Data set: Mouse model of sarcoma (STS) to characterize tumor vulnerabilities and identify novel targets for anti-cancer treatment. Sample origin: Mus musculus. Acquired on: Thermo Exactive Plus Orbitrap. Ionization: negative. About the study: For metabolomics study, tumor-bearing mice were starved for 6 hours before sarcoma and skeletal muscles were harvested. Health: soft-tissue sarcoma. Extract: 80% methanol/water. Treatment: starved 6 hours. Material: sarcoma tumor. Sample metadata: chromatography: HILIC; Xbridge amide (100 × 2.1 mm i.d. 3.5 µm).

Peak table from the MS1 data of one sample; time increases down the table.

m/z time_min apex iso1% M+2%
416.338 2.25 2.1e5 24 -
293.034 2.25 1.5e5 12 -
386.302 2.25 4.8e4 - -
483.380 2.25 4.2e4 - -
411.270 2.25 2.1e4 - -
176.039 2.25 2.0e4 - -
459.336 2.27 3.8e4 38 37
738.347 2.27 2.6e4 - -
421.352 2.27 1.2e4 - -
396.304 2.27 7.8e3 - -
89.033 2.29 7.3e4 - -
269.067 2.29 1.9e4 - -
401.327 2.29 1.8e4 - -
335.296 2.29 1.4e4 - -
423.327 2.31 8.0e4 35 -
368.317 2.31 6.8e4 11 -
297.280 2.31 3.7e4 - -
137.036 2.31 2.9e4 - -
144.067 2.31 2.4e4 - -
484.383 2.31 1.4e4 - -
407.296 2.31 1.2e4 - -
150.002 2.33 1.6e5 - -
461.348 2.33 6.9e4 29 -
396.278 2.33 3.1e4 - -
165.041 2.33 2.7e4 - -
185.155 2.33 2.2e4 - -
195.976 2.33 2.2e4 - -
87.973 2.33 2.1e4 - -
313.079 2.33 1.5e4 - -
342.301 2.33 1.5e4 - -
346.270 2.33 1.4e4 - -
191.108 2.33 1.4e4 - -
318.257 2.33 1.4e4 - -
239.060 2.33 1.3e4 - -
416.023 2.33 8.2e3 - -
72.943 2.35 4.8e4 - -
142.973 2.35 3.7e4 - -
344.273 2.35 3.4e4 - -
108.902 2.37 9.2e4 - -
140.976 2.37 2.5e4 - -
193.979 2.37 9.0e3 - -
437.304 2.39 2.5e5 22 23
230.965 2.39 2.8e4 - -
102.028 2.39 2.0e4 - -
201.038 2.41 3.1e5 8 -
94.981 2.41 2.0e5 - -
300.040 2.41 1.9e5 - -
95.952 2.41 1.8e5 - -
311.169 2.41 1.8e5 - -
325.184 2.41 1.6e5 22 -
155.002 2.41 1.3e5 - -
79.957 2.41 1.0e5 - -
112.955 2.41 9.9e4 - -
178.018 2.41 9.1e4 - -
152.996 2.41 8.5e4 - -
297.153 2.41 7.1e4 - -
117.929 2.41 6.5e4 - -
153.982 2.41 6.3e4 - -
115.921 2.41 6.0e4 - -
215.023 2.41 5.9e4 - -
198.024 2.41 4.9e4 - -
702.519 2.41 3.6e4 - -
161.009 2.41 3.2e4 - -
124.971 2.41 3.0e4 - -
534.356 2.41 2.9e4 - -
174.023 2.41 2.9e4 - -
106.981 2.41 2.8e4 - -
212.023 2.41 2.7e4 - -
211.001 2.41 2.6e4 - -
123.979 2.41 2.5e4 - -
146.028 2.41 2.4e4 - -
212.002 2.41 2.4e4 - -
172.991 2.41 2.0e4 - -
112.986 2.41 2.0e4 - -
439.285 2.41 1.0e4 - -
78.919 2.43 3.5e5 - -
152.002 2.43 1.8e5 - -
339.200 2.43 7.0e4 16 -
99.926 2.43 2.6e4 - -
217.012 2.43 2.2e4 - -
223.977 2.43 2.2e4 - -
89.036 2.45 7.5e4 - -
89.040 2.45 4.0e4 - -
164.039 2.45 1.1e4 - -
210.044 2.45 8.2e3 - -
112.988 2.47 8.8e4 - -
165.019 2.47 5.9e4 - -
311.296 2.47 4.7e4 - -
312.172 2.47 3.7e4 - -
95.976 2.47 3.6e4 - -
298.157 2.47 9.2e3 - -
125.011 2.47 8.9e3 - -
114.936 2.49 1.8e5 - -
390.315 2.49 1.8e5 24 34
701.516 2.49 8.2e4 - -
140.986 2.49 5.6e4 - -
158.912 2.49 4.0e4 - -
398.320 2.49 3.7e4 - -
146.054 2.49 2.8e4 - -
160.911 2.49 2.4e4 - -
675.500 2.49 2.3e4 36 -
133.992 2.49 2.3e4 - -
132.049 2.49 2.1e4 - -
770.367 2.49 1.9e4 - -
89.970 2.49 1.6e4 - -
173.004 2.49 9.5e3 - -
200.986 2.49 8.3e3 - -
126.905 2.51 1.4e5 - -
79.957 2.51 8.9e4 - -
135.945 2.51 7.7e4 - -
89.012 2.51 6.7e4 - -
223.039 2.51 6.2e4 - -
714.303 2.51 4.1e4 - -
131.071 2.51 3.7e4 - -
126.003 2.51 3.5e4 - -
135.031 2.51 3.5e4 - -
110.976 2.51 2.9e4 - -
155.010 2.51 2.7e4 - -
137.941 2.51 2.7e4 - -
655.273 2.51 2.6e4 - -
751.532 2.51 1.0e4 - -
221.800 2.51 9.2e3 - -
89.052 2.53 1.9e5 - -
89.015 2.53 1.7e5 - -
146.983 2.53 1.1e5 - -
181.000 2.53 8.3e4 - -
514.284 2.53 6.1e4 19 -
192.067 2.53 4.4e4 - -
146.028 2.53 4.0e4 - -
167.017 2.53 3.6e4 - -
377.283 2.53 2.3e4 - -
125.991 2.53 2.1e4 - -
152.884 2.53 9.8e3 - -
204.067 2.53 9.2e3 - -
727.531 2.55 6.6e4 - -
72.943 2.55 4.6e4 - -
216.981 2.55 2.1e4 - -
481.221 2.55 8.0e3 - -
125.001 2.57 2.3e5 - -
197.032 2.57 1.5e5 5 -
80.965 2.57 7.2e4 - -
148.980 2.57 4.4e4 - -
140.002 2.57 3.7e4 - -
173.005 2.57 1.0e4 - -
715.307 2.57 9.9e3 - -
379.299 2.57 8.8e3 - -
79.957 2.59 9.7e4 - -
126.998 2.59 8.3e4 - -
742.334 2.59 2.6e4 - -
487.367 2.61 1.6e5 27 23
116.934 2.61 8.8e4 - -
240.000 2.61 8.5e4 - -
372.304 2.61 7.8e4 27 45
125.929 2.61 7.0e4 - -
83.025 2.61 6.0e4 - -
180.034 2.61 4.4e4 - -
203.989 2.61 3.2e4 - -
142.973 2.61 2.8e4 - -
479.224 2.61 2.5e4 - -
728.533 2.61 2.5e4 - -
301.043 2.61 2.4e4 - -
153.992 2.61 2.4e4 - -
99.926 2.61 2.1e4 - -
716.300 2.61 2.1e4 - -
163.908 2.61 1.9e4 - -
132.868 2.63 9.8e4 - -
134.865 2.63 6.8e4 - -
123.020 2.63 2.2e4 - -
109.004 2.63 2.1e4 - -
773.538 2.65 1.9e5 57 -
161.009 2.65 6.1e4 - -
293.176 2.65 3.2e4 - -
136.863 2.65 2.6e4 - -
135.971 2.65 2.0e4 - -
859.538 2.67 3.2e5 46 -
223.997 2.67 3.1e5 - -
124.988 2.67 3.1e5 - -
98.398 2.67 3.1e5 - -
881.523 2.67 2.6e5 62 -
833.521 2.67 2.0e5 - -
259.023 2.67 1.8e5 - -
806.501 2.67 1.8e5 41 27
189.004 2.67 1.7e5 - -
115.004 2.67 1.6e5 - -
235.997 2.67 1.1e5 - -
89.041 2.67 1.1e5 - -
72.993 2.67 1.0e5 - -
191.020 2.67 8.0e4 - -
104.018 2.67 7.1e4 - -
319.096 2.67 6.4e4 - -
147.030 2.67 5.0e4 - -
226.012 2.67 5.0e4 - -
127.004 2.67 4.8e4 - -
831.505 2.67 4.6e4 - -
119.976 2.67 4.5e4 - -
127.040 2.67 3.7e4 - -
147.066 2.67 3.1e4 - -
211.001 2.67 2.9e4 - -
139.982 2.67 1.8e4 - -
178.000 2.69 3.2e5 - -
134.074 2.69 2.8e5 - -
89.052 2.69 2.6e5 - -
87.045 2.69 2.6e5 - -
496.296 2.69 2.3e5 31 60
117.056 2.69 2.3e5 - -
73.029 2.69 2.2e5 - -
460.320 2.69 2.1e5 30 29
494.281 2.69 2.1e5 23 49
484.365 2.69 1.9e5 - -
295.067 2.69 1.9e5 - -
458.304 2.69 1.9e5 35 35
470.281 2.69 1.8e5 29 65
135.990 2.69 1.7e5 - -
434.304 2.69 1.6e5 - -
178.064 2.69 1.5e5 - -
810.532 2.69 1.5e5 62 27
88.996 2.69 1.4e5 - -
832.516 2.69 1.3e5 - -
85.029 2.69 1.3e5 - -
786.533 2.69 1.2e5 52 -
89.031 2.69 1.1e5 - -
136.071 2.69 1.1e5 - -
621.337 2.69 8.9e4 35 -
180.061 2.69 7.5e4 - -
788.549 2.69 7.5e4 54 -
468.266 2.69 7.2e4 - -
83.014 2.69 7.1e4 - -
192.067 2.69 7.1e4 - -
114.020 2.69 6.8e4 - -
178.051 2.69 6.4e4 - -
514.284 2.69 6.2e4 - -
148.040 2.69 5.5e4 - -
436.302 2.69 5.4e4 - -
261.020 2.69 5.3e4 - -
470.263 2.69 5.3e4 - -
552.272 2.69 5.0e4 - -
265.075 2.69 4.8e4 - -
89.047 2.69 4.0e4 - -
327.182 2.69 3.8e4 - -
830.499 2.69 3.8e4 - -
137.024 2.69 3.5e4 - -
390.315 2.69 3.1e4 - -
498.312 2.69 3.0e4 - -
462.336 2.69 2.9e4 - -
187.061 2.69 2.8e4 - -
131.035 2.69 2.7e4 - -
202.109 2.69 1.8e4 - -
160.040 2.69 1.5e4 - -
399.194 2.69 1.1e4 - -
157.051 2.69 1.1e4 - -
253.217 2.71 2.4e5 - -
89.033 2.71 1.8e5 - -
251.202 2.71 1.1e5 - -
158.061 2.71 1.0e5 - -
221.030 2.71 4.6e4 - -
75.009 2.71 4.5e4 - -
619.320 2.71 4.2e4 - -
595.319 2.71 2.6e4 - -
409.236 2.71 2.2e4 - -
241.217 2.71 2.0e4 - -
103.004 2.73 1.2e5 - -
466.250 2.73 3.5e4 - -
568.269 2.73 3.0e4 - -
430.273 2.73 2.5e4 - -
197.808 2.73 2.0e4 - -
125.036 2.75 1.2e5 - -
89.051 2.75 1.1e5 - -
406.273 2.75 5.0e4 - -
444.247 2.75 3.9e4 - -
127.076 2.75 1.7e4 - -
602.302 2.77 3.0e5 28 32
227.202 2.77 2.0e5 13 -
225.186 2.77 1.5e5 - -
626.349 2.77 9.4e4 - -
524.298 2.77 7.2e4 28 -
144.870 2.77 6.2e4 - -
146.867 2.77 5.9e4 - -
181.051 2.77 5.9e4 - -
96.970 2.77 5.6e4 - -
442.250 2.77 5.3e4 - -
70.946 2.77 4.8e4 - -
263.059 2.77 3.5e4 - -
72.017 2.77 3.0e4 - -
142.973 2.77 2.7e4 - -
114.056 2.77 2.3e4 - -
128.035 2.77 2.2e4 - -
146.046 2.77 2.0e4 - -
277.156 2.77 2.0e4 - -
191.108 2.77 1.1e4 - -
148.864 2.77 9.5e3 - -
578.303 2.79 3.4e5 32 35
332.059 2.79 2.0e5 10 30
602.346 2.79 1.2e5 39 -
134.047 2.79 1.2e5 - -
619.291 2.79 6.3e4 34 -
137.036 2.79 6.2e4 - -
128.892 2.79 4.5e4 - -
146.025 2.79 4.2e4 - -
232.119 2.79 2.6e4 - -
160.842 2.79 2.6e4 - -
356.104 2.79 2.6e4 - -
129.092 2.79 2.5e4 - -
205.160 2.79 2.4e4 - -
158.082 2.79 2.2e4 - -
132.886 2.79 1.9e4 - -
198.925 2.79 1.9e4 - -
255.083 2.79 1.8e4 - -
514.307 2.81 8.6e4 35 43
528.309 2.81 4.9e4 - -
538.351 2.81 4.7e4 - -
168.999 2.81 4.5e4 - -
298.990 2.81 4.4e4 - -
130.889 2.81 4.3e4 - -
201.113 2.81 2.6e4 - -
119.017 2.81 2.6e4 - -
283.082 2.83 1.3e5 - -
88.996 2.83 1.1e5 - -
223.170 2.83 5.1e4 - -
162.839 2.83 3.2e4 - -
599.320 2.85 3.4e5 32 4
89.052 2.85 2.6e5 - -
134.895 2.85 2.4e5 - -
293.055 2.85 7.4e4 - -
136.892 2.85 7.2e4 - -
526.293 2.85 6.3e4 - -
180.034 2.85 4.9e4 - -
96.960 2.85 4.7e4 - -
627.351 2.85 3.9e4 - -
295.052 2.85 3.9e4 - -
504.309 2.85 3.7e4 - -
89.130 2.85 3.6e4 - -
78.959 2.85 3.5e4 - -
182.947 2.85 2.5e4 - -
203.989 2.85 9.9e3 - -
582.334 2.85 9.5e3 - -
500.278 2.87 3.1e5 25 -
115.040 2.87 2.0e5 - -
293.033 2.87 1.7e5 6 -
254.080 2.87 1.5e5 - -
89.042 2.87 1.2e5 - -
460.283 2.87 1.1e5 - -
450.299 2.87 6.6e4 - -
256.077 2.87 5.3e4 - -
175.025 2.87 4.4e4 - -
188.045 2.87 3.4e4 - -
135.895 2.87 2.8e4 - -
284.056 2.87 1.6e4 - -
185.155 2.87 1.5e4 - -
166.984 2.87 1.1e4 - -
199.170 2.89 1.0e5 - -
89.006 2.89 9.3e4 - -
180.016 2.89 5.1e4 - -
269.067 2.89 3.9e4 - -
212.023 2.89 3.4e4 - -
632.359 2.89 1.9e4 - -
618.290 2.89 1.6e4 - -
556.319 2.91 3.3e5 25 24
506.325 2.91 3.8e4 - -
616.294 2.91 1.6e4 - -
252.980 2.91 1.6e4 - -
144.030 2.91 1.0e4 - -
508.340 2.93 1.5e5 39 -
610.375 2.95 1.5e5 30 -
477.282 2.95 3.8e4 - -
146.983 2.97 1.4e5 - -
568.362 2.97 8.0e4 - -
297.244 2.97 5.1e4 - -
148.980 2.97 5.0e4 - -
500.359 2.97 4.3e4 - -
211.072 2.97 4.2e4 - -
197.155 2.97 1.9e4 - -
608.357 2.99 2.7e5 31 -
151.051 2.99 7.4e4 - -
598.373 2.99 6.2e4 - -
197.097 2.99 5.0e4 - -
216.088 2.99 2.3e4 - -
74.033 2.99 1.9e4 - -
89.019 3.01 3.0e5 - -
331.115 3.01 1.7e5 - -
89.006 3.01 1.0e5 - -
301.104 3.01 9.9e4 - -
185.112 3.01 2.3e4 - -
89.039 3.02 7.8e4 - -
295.228 3.02 4.9e4 - -
540.330 3.02 4.8e4 - -
247.014 3.02 2.4e4 - -
552.330 3.04 9.8e4 - -
89.080 3.04 8.8e4 - -
582.342 3.04 7.8e4 - -
101.061 3.04 5.6e4 - -
127.040 3.04 4.7e4 - -
155.010 3.04 4.4e4 - -
596.393 3.04 2.6e4 - -
566.384 3.04 2.4e4 - -
89.032 3.06 2.4e5 - -
476.278 3.06 1.5e5 - -
92.032 3.06 8.7e4 - -
87.045 3.06 6.2e4 - -
424.380 3.06 5.2e4 - -
784.496 3.06 4.6e4 43 -
